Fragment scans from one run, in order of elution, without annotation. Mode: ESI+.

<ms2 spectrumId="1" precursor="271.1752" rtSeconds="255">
<Mz>97.071 97.965 99.960 121.073 130.968 141.969 144.996 148.988 188.902 194.844 206.880 206.968 209.029 215.059 218.939 230.889 240.056 242.901 242.959 244.918 246.918 248.929 250.124 251.077 254.922 258.852 269.028 271.175</Mz>
<ab>9 6 12 9 7 6 7 8 7 6 6 8 7 7 7 9 11 8 7 7 8 7 7 11 8 6 7 100</ab>
</ms2>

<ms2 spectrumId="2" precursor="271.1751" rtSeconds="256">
<Mz>81.039 84.931 110.073 169.092 176.987 183.890 192.893 203.846 206.912 221.943 224.892 227.211 228.943 235.188 236.109 247.059 256.823 260.919 266.945 268.179 269.122 271.176</Mz>
<ab>10 23 9 7 14 8 9 12 14 12 15 8 11 6 12 4 12 7 6 11 6 100</ab>
</ms2>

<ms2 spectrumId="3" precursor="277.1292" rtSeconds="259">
<Mz>84.928 111.022 123.086 131.058 138.983 140.018 140.890 147.065 149.922 158.974 175.016 194.844 194.914 206.964 212.856 216.945 218.899 221.103 229.984 230.879 236.943 244.055 252.030 254.929 258.863 265.042 266.028 277.130</Mz>
<ab>7 8 8 7 7 9 7 7 8 10 6 7 27 9 8 11 9 7 7 13 7 8 8 7 8 7 11 100</ab>
</ms2>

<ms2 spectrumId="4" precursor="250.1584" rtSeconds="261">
<Mz>82.000 84.932 86.946 119.024 121.076 128.934 158.977 168.938 174.988 184.935 195.131 198.940 203.923 203.994 208.114 208.900 211.012 214.898 226.972 231.124 232.903</Mz>
<ab>36 29 38 100 28 29 59 59 31 37 56 41 64 48 41 48 30 23 57 33 20</ab>
</ms2>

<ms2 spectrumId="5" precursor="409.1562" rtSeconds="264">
<Mz>84.928 115.063 118.904 153.002 180.950 184.926 191.024 193.056 197.039 199.010 210.923 238.862 253.119 292.043 320.881 327.085 347.186 347.873 347.962 349.310 352.010 357.208 365.204 366.974 375.932 384.861 394.423 409.156</Mz>
<ab>7 7 7 8 11 9 9 8 8 8 7 8 9 8 8 9 9 10 9 7 9 7 11 8 8 7 10 100</ab>
</ms2>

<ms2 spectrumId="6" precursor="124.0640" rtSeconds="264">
<Mz>84.930 106.003 113.937 114.937 115.940 122.071 124.062</Mz>
<ab>14 8 13 8 12 7 100</ab>
</ms2>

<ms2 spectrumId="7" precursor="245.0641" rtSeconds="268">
<Mz>100.928 108.951 115.011 115.936 117.928 124.063 130.975 140.975 141.995 143.979 160.880 161.016 167.052 172.955 181.102 186.815 202.016 211.047 212.960 219.040 220.921 226.171 242.778 245.065</Mz>
<ab>8 5 4 9 10 22 8 7 8 13 8 7 9 7 11 7 9 12 9 11 12 12 5 100</ab>
</ms2>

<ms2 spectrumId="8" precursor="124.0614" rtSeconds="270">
<Mz>83.032 83.984 84.906 84.932 89.912 97.907 99.918 113.937 114.934 115.935 124.062</Mz>
<ab>2 2 2 5 2 2 2 10 3 2 100</ab>
</ms2>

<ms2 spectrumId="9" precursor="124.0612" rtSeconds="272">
<Mz>84.928 99.923 107.035 113.937 115.941 124.062</Mz>
<ab>5 11 3 6 2 100</ab>
</ms2>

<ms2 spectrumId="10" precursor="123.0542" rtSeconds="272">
<Mz>81.908 87.994 90.916 98.993 99.919 108.023 109.914 113.937 123.052</Mz>
<ab>21 22 22 24 64 22 26 100 48</ab>
</ms2>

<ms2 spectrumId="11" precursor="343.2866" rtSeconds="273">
<Mz>84.929 85.070 109.083 119.934 130.061 130.977 161.106 198.897 207.893 211.079 228.929 240.135 240.217 240.261 240.862 241.218 243.160 259.094 262.861 269.332 271.114 277.120 278.126 295.128 323.227 325.173 340.020 343.284</Mz>
<ab>4 3 7 2 4 5 3 3 3 3 3 9 100 3 3 14 5 4 3 5 3 4 4 3 3 3 3 10</ab>
</ms2>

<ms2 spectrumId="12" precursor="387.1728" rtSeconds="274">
<Mz>105.043 106.049 119.020 121.040 122.042 147.043 147.061 167.048 202.974 207.970 214.949 234.857 246.892 259.198 259.810 276.861 276.951 288.961 322.927 336.884 339.982 342.833 349.107 367.210 376.333 385.141 385.185 387.173</Mz>
<ab>100 8 5 28 7 8 6 7 6 7 7 10 10 7 5 8 6 9 7 8 6 7 6 6 6 9 10 12</ab>
</ms2>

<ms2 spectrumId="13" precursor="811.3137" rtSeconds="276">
<Mz>409.156 425.078 425.130 426.133 427.128 428.135</Mz>
<ab>6 2 100 17 11 2</ab>
</ms2>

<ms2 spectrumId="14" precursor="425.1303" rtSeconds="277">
<Mz>82.914 115.084 121.036 123.055 125.043 179.017 198.971 201.005 204.971 223.116 226.887 242.851 259.084 264.035 288.940 302.994 326.865 346.389 348.918 351.926 352.107 363.173 386.032 400.471 400.983 406.980 423.123 425.129</Mz>
<ab>6 5 8 6 6 6 7 6 6 7 7 6 6 6 6 5 6 6 6 6 6 5 7 6 8 8 7 100</ab>
</ms2>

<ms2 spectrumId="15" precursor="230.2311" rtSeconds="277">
<Mz>76.039 84.931 109.074 126.009 131.947 149.040 151.972 153.973 158.936 167.083 167.950 186.076 196.051 198.089 199.089 203.004 206.081 210.923 212.222 213.130 217.013 221.001 230.230</Mz>
<ab>6 10 8 11 10 6 10 9 7 4 6 8 8 10 8 9 4 13 25 8 8 6 100</ab>
</ms2>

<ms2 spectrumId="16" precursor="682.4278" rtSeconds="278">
<Mz>99.961 163.008 185.072 225.025 272.854 281.008 297.101 325.846 373.864 379.093 408.923 409.156 410.158 411.178 424.838 519.030 530.787 537.100 552.014 555.124 569.971 597.957 602.952 622.012 644.914 659.012 661.119 661.981</Mz>
<ab>15 12 10 10 10 10 9 9 11 11 10 100 34 19 10 10 12 11 14 10 11 10 14 10 10 9 15 11</ab>
</ms2>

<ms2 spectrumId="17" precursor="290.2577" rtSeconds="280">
<Mz>84.930 88.043 95.085 104.042 118.059 130.977 140.040 141.010 143.970 152.058 192.058 199.011 206.864 208.897 209.812 215.028 224.881 228.043 230.866 241.093 242.232 243.235 245.953 248.897 255.911 263.005 272.264 290.258</Mz>
<ab>2 2 2 5 4 2 1 3 2 2 2 2 1 2 3 2 2 1 3 2 21 2 2 2 2 3 2 100</ab>
</ms2>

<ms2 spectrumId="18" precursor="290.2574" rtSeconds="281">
<Mz>122.057 132.860 150.913 152.016 159.099 168.861 179.125 185.062 188.899 194.996 208.850 214.995 220.920 226.942 228.217 228.908 230.914 236.076 242.234 242.948 243.235 247.882 250.918 253.057 272.246 278.085 288.196 290.258</Mz>
<ab>3 1 1 1 2 1 2 1 1 1 1 1 1 1 2 1 1 1 31 1 7 1 1 1 1 1 1 100</ab>
</ms2>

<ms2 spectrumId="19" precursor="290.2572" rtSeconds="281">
<Mz>86.031 88.045 99.013 104.041 115.930 122.057 123.052 130.975 143.006 164.967 176.980 188.145 188.942 194.895 205.870 210.859 214.196 220.917 228.217 242.234 242.981 243.234 244.240 250.056 264.028 269.896 272.239 290.258</Mz>
<ab>1 1 1 1 1 4 1 1 1 1 1 1 1 1 1 1 1 1 1 18 1 3 2 1 1 1 1 100</ab>
</ms2>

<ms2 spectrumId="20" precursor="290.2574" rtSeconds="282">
<Mz>86.028 118.063 122.057 130.980 137.073 138.981 139.085 171.081 177.108 181.993 188.901 190.940 205.958 218.179 232.921 242.233 242.843 243.230 247.085 256.087 256.946 265.947 268.027 271.884 272.246 274.906 280.971 290.258</Mz>
<ab>1 2 6 1 1 1 1 1 1 1 1 1 1 1 1 20 1 2 1 1 1 1 1 1 3 1 1 100</ab>
</ms2>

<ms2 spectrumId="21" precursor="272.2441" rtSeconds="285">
<Mz>85.035 86.030 101.031 106.055 119.026 127.050 150.943 161.989 162.895 185.096 196.841 203.892 213.000 216.134 221.935 224.891 225.038 229.946 230.945 232.913 235.927 241.038 254.235 255.080 255.234 258.914 258.957 272.244</Mz>
<ab>13 13 14 13 13 11 11 10 12 15 9 18 10 11 13 10 10 10 13 16 8 12 100 10 22 14 9 35</ab>
</ms2>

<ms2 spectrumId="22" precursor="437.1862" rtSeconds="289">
<Mz>97.037 108.053 110.980 140.016 191.049 233.982 234.985 244.894 268.984 280.105 280.876 301.803 320.002 322.951 340.030 370.976 373.357 373.810 380.467 381.027 386.912 387.667 393.997 400.938 403.984 431.448 434.959 437.185</Mz>
<ab>8 9 8 11 10 9 9 9 8 8 9 9 11 11 10 10 12 10 9 12 9 8 9 10 9 11 9 100</ab>
</ms2>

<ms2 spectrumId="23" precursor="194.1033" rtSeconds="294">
<Mz>76.973 109.074 112.965 135.020 148.990 151.047 151.955 153.053 153.982 178.968 182.100 188.901 191.022 194.101</Mz>
<ab>7 7 6 27 6 10 7 9 5 9 10 8 8 100</ab>
</ms2>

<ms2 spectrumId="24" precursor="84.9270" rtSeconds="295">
<Mz>84.929</Mz>
<ab>100</ab>
</ms2>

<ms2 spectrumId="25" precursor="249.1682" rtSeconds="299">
<Mz>99.016 106.046 114.891 124.063 124.966 130.979 136.930 139.987 157.004 164.913 180.929 182.910 188.897 192.059 193.103 194.883 203.000 205.107 208.059 212.987 213.101 236.075 238.037 249.169</Mz>
<ab>9 6 8 26 5 5 6 5 9 7 7 7 5 8 7 5 8 5 6 7 7 6 9 100</ab>
</ms2>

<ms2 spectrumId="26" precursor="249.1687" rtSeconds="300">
<Mz>84.999 107.058 115.931 124.062 142.963 144.907 144.969 160.995 161.074 178.010 182.880 203.946 207.122 214.062 216.924 219.859 235.935 240.943 249.168</Mz>
<ab>5 5 5 33 4 4 5 5 5 5 4 4 6 5 5 3 5 8 100</ab>
</ms2>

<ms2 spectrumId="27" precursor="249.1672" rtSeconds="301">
<Mz>84.999 98.950 107.057 112.021 122.993 124.967 125.067 132.006 134.083 135.057 140.961 147.014 151.886 154.979 158.973 161.076 169.029 175.025 178.037 181.052 191.052 194.957 207.079 217.971 227.064 234.031 240.937 249.169</Mz>
<ab>15 9 26 9 10 17 8 11 10 32 12 12 9 25 19 8 36 9 17 12 15 8 10 10 8 11 8 100</ab>
</ms2>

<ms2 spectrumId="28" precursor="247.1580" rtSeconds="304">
<Mz>84.930 116.911 119.032 124.061 125.071 125.947 135.057 156.019 176.990 178.872 183.904 185.111 188.898 191.028 203.135 212.130 221.055 223.931 231.907 245.047</Mz>
<ab>10 9 12 100 7 5 10 6 6 20 9 9 12 10 10 13 10 13 14 10</ab>
</ms2>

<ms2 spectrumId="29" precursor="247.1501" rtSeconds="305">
<Mz>84.930 122.080 123.055 124.063 125.061 137.076 148.061 180.909 186.073 186.809 188.910 189.097 193.015 197.976 206.991 221.794 226.141 229.154 229.880 232.025 247.151</Mz>
<ab>12 10 14 100 13 13 5 12 8 9 11 24 8 11 11 11 16 16 11 6 13</ab>
</ms2>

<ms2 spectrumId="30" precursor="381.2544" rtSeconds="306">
<Mz>121.038 151.048 181.065 187.010 187.982 191.053 198.938 209.064 215.884 220.183 225.072 230.855 230.979 253.094 265.121 279.078 279.973 328.948 336.851 340.990 344.889 345.395 356.985 358.855 360.003 369.005 379.250 381.256</Mz>
<ab>8 8 8 10 8 8 8 8 11 8 8 10 8 17 8 9 15 9 8 10 10 10 11 10 11 19 8 100</ab>
</ms2>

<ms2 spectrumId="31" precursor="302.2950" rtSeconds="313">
<Mz>88.046 122.072 131.065 134.970 135.052 135.094 136.933 151.946 166.956 172.929 178.871 188.063 188.891 193.102 194.894 198.966 206.027 206.952 212.900 217.096 232.934 239.919 241.911 243.905 268.115 283.048 302.297</Mz>
<ab>13 11 10 15 13 17 9 14 10 10 12 13 11 16 9 13 11 13 8 8 6 12 15 9 8 9 100</ab>
</ms2>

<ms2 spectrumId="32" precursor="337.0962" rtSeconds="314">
<Mz>99.964 138.982 188.942 192.998 194.835 200.154 209.179 228.946 235.114 237.005 245.907 256.906 277.129 284.080 285.094 293.936 296.857 297.082 299.165 303.075 310.010 312.901 330.909 332.127 333.961 335.139 335.211 337.097</Mz>
<ab>6 5 7 5 7 5 6 5 8 6 7 8 7 6 5 6 9 6 6 6 7 5 11 6 6 5 17 100</ab>
</ms2>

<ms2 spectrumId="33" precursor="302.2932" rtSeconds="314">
<Mz>84.932 84.997 113.068 120.042 121.074 123.090 128.998 158.972 163.088 165.033 178.913 182.907 199.881 206.910 208.994 211.126 212.073 239.891 250.856 254.961 258.272 259.956 268.909 271.931 278.000 284.284 292.920 302.296</Mz>
<ab>11 9 8 8 7 7 9 8 11 10 11 8 7 8 6 6 10 7 6 12 8 10 11 8 7 19 10 100</ab>
</ms2>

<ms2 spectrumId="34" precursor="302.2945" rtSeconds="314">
<Mz>83.055 125.031 138.982 153.068 170.993 174.950 176.874 178.877 179.024 200.890 201.931 209.033 212.960 222.896 223.923 228.995 236.897 241.182 242.931 245.088 246.869 251.145 252.107 279.903 281.019 284.283 288.915 302.295</Mz>
<ab>5 5 6 5 6 4 10 7 5 4 5 5 4 5 5 4 6 4 5 5 5 7 6 4 5 10 5 100</ab>
</ms2>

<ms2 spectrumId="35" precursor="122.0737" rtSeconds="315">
<Mz>95.057 99.922 100.915 109.918 113.944 122.071</Mz>
<ab>4 14 5 7 13 100</ab>
</ms2>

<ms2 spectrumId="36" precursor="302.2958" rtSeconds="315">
<Mz>86.074 94.068 94.984 97.960 106.060 140.963 152.089 176.988 185.025 185.061 194.839 204.934 206.959 217.901 220.856 222.832 242.904 246.941 249.945 250.919 262.054 275.967 281.077 283.199 284.286 288.074 289.006 302.297</Mz>
<ab>4 6 4 5 4 5 4 4 4 4 4 5 5 4 4 4 6 4 5 4 4 4 5 5 11 4 4 100</ab>
</ms2>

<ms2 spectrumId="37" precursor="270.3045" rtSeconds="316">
<Mz>149.000 165.081 174.861 179.088 180.018 186.204 189.099 197.027 200.093 202.969 204.865 206.913 207.097 208.873 209.101 214.895 228.038 228.963 231.940 232.921 237.216 243.973 246.964 248.918 270.302</Mz>
<ab>12 13 10 11 10 11 9 12 9 15 10 9 14 14 5 11 10 5 12 11 18 10 7 8 100</ab>
</ms2>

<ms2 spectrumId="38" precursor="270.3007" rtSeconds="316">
<Mz>82.906 101.032 105.038 123.014 128.939 137.042 137.945 154.848 160.945 163.055 167.086 176.990 184.177 186.200 188.896 189.094 192.069 195.006 206.910 208.993 226.074 237.134 254.205 261.017 270.301</Mz>
<ab>6 9 7 7 7 6 8 10 7 9 8 8 5 21 8 4 7 9 7 7 4 8 7 7 100</ab>
</ms2>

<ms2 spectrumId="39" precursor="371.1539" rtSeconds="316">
<Mz>86.079 120.952 123.017 135.060 137.038 138.018 157.066 187.129 211.091 212.892 235.109 251.905 257.019 257.113 259.105 265.004 276.979 277.199 290.829 323.186 328.742 328.990 340.827 346.416 348.150 348.997 350.002 369.170</Mz>
<ab>69 100 50 44 44 54 100 46 43 44 57 44 43 49 58 61 50 43 68 43 46 68 51 46 61 44 44 47</ab>
</ms2>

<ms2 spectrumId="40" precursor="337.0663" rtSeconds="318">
<Mz>95.055 141.100 181.096 188.901 188.961 189.996 204.903 205.065 209.064 231.047 231.992 260.091 261.866 262.923 275.985 277.025 277.877 278.965 283.944 293.088 302.058 303.174 314.961 315.008 316.053 335.049 335.200 337.066</Mz>
<ab>7 8 7 6 7 6 6 7 10 6 6 10 7 10 9 7 7 12 7 9 7 8 7 7 7 7 10 100</ab>
</ms2>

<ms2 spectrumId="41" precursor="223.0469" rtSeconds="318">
<Mz>80.918 84.929 87.952 107.940 124.059 130.971 132.989 142.957 146.101 154.008 155.050 168.844 168.943 169.922 170.840 170.947 178.868 189.008 190.930 190.982 197.026 198.918 205.069 205.108 207.015 208.995 209.994 223.045</Mz>
<ab>18 23 17 13 21 37 15 17 27 17 26 17 16 16 19 22 18 23 29 44 15 19 18 20 100 16 28 71</ab>
</ms2>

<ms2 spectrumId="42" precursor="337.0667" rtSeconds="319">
<Mz>134.937 148.984 179.002 182.940 184.935 205.105 214.901 215.003 219.088 257.008 260.056 265.120 273.892 275.101 276.879 277.913 278.944 288.864 293.090 293.130 295.071 309.853 311.908 324.049 330.916 330.988 335.217 337.064</Mz>
<ab>7 7 8 8 7 8 6 12 7 9 7 13 8 7 7 7 7 7 10 7 10 8 9 9 12 7 12 100</ab>
</ms2>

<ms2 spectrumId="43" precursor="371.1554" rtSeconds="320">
<Mz>80.916 118.975 141.017 207.934 226.899 268.937 270.976 275.933 304.870 308.250 310.140 316.345 321.879 323.242 324.983 328.194 329.950 333.002 335.047 337.994 338.990 340.985 343.846 351.015 352.201 352.323 353.090 371.153</Mz>
<ab>6 10 6 7 6 9 8 8 6 10 9 11 6 7 8 16 6 8 7 8 8 8 10 6 6 6 6 100</ab>
</ms2>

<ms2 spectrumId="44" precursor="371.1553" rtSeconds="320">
<Mz>117.970 133.086 137.031 137.074 154.901 173.074 174.997 206.911 214.910 243.928 247.917 249.920 252.990 268.251 296.872 328.989 329.187 329.978 330.962 331.023 337.990 346.185 347.060 347.994 357.993 368.933 369.137 371.155</Mz>
<ab>8 9 9 12 8 9 9 9 9 19 16 9 9 7 10 9 8 10 12 10 9 10 9 14 10 10 8 100</ab>
</ms2>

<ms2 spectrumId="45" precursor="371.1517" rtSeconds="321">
<Mz>84.930 97.015 97.038 112.896 167.020 182.038 201.929 217.072 229.913 243.999 252.132 254.171 289.929 296.865 296.932 300.856 306.881 306.986 314.178 316.879 324.390 328.960 338.990 339.998 346.203 348.689 348.987 369.186</Mz>
<ab>63 31 33 36 45 32 37 32 64 37 52 33 33 45 36 39 32 39 33 43 47 38 37 35 38 36 100 43</ab>
</ms2>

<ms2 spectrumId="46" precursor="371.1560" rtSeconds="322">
<Mz>82.916 121.079 123.057 133.080 142.914 176.960 185.029 198.894 205.123 246.973 258.866 268.909 309.026 311.998 322.939 328.981 333.341 333.920 334.061 338.002 339.000 341.013 342.025 348.997 350.060 353.276 369.174 371.154</Mz>
<ab>7 6 6 6 8 6 6 13 7 6 7 7 6 6 7 9 6 8 6 9 8 6 8 18 6 6 6 100</ab>
</ms2>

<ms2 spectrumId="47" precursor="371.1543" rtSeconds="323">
<Mz>140.964 171.134 189.010 197.027 210.900 211.075 212.960 213.081 240.964 247.046 250.946 271.024 283.148 302.843 303.155 324.952 326.986 327.967 328.035 329.205 336.391 338.982 340.884 348.999 355.953 361.424 369.264 371.153</Mz>
<ab>8 8 8 14 9 11 11 9 10 10 12 10 10 8 9 8 10 9 9 10 13 9 10 8 8 9 13 100</ab>
</ms2>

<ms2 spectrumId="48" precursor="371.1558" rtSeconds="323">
<Mz>138.983 165.040 184.958 207.161 223.846 234.963 256.897 266.954 270.969 273.912 279.872 281.138 286.007 290.891 304.898 304.974 310.877 311.929 312.908 324.078 343.900 350.080 352.371 352.864 365.082 369.247 371.156</Mz>
<ab>10 8 9 8 8 8 9 8 8 9 8 8 8 8 10 8 12 7 10 12 8 12 12 8 9 11 100</ab>
</ms2>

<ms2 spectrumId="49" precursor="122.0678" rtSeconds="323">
<Mz>99.922 100.990 113.937 118.915</Mz>
<ab>20 28 100 34</ab>
</ms2>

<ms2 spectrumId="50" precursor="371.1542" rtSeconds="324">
<Mz>101.030 102.992 109.076 111.055 166.934 168.130 170.989 190.926 196.090 215.038 229.920 230.971 236.150 238.098 241.094 249.991 259.986 272.000 293.874 296.185 301.063 309.855 309.944 312.927 333.939 340.964 347.131 371.154</Mz>
<ab>6 6 6 6 5 5 5 7 6 6 6 5 6 5 6 6 7 6 6 5 4 5 6 7 6 6 7 100</ab>
</ms2>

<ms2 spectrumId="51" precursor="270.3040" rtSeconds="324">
<Mz>95.058 98.932 109.074 113.036 115.917 151.088 165.978 176.881 182.887 186.206 188.036 188.900 198.945 207.871 215.035 218.973 224.927 235.204 236.965 237.057 243.042 246.884 247.111 252.892 254.078 255.969 260.944 270.303</Mz>
<ab>3 2 2 2 2 3 3 2 2 10 3 3 2 2 3 3 4 3 3 3 3 2 2 2 2 4 2 100</ab>
</ms2>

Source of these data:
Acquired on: maXis
Run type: blank
Dataset: 20200205 FecalKit LCMS Evaluation
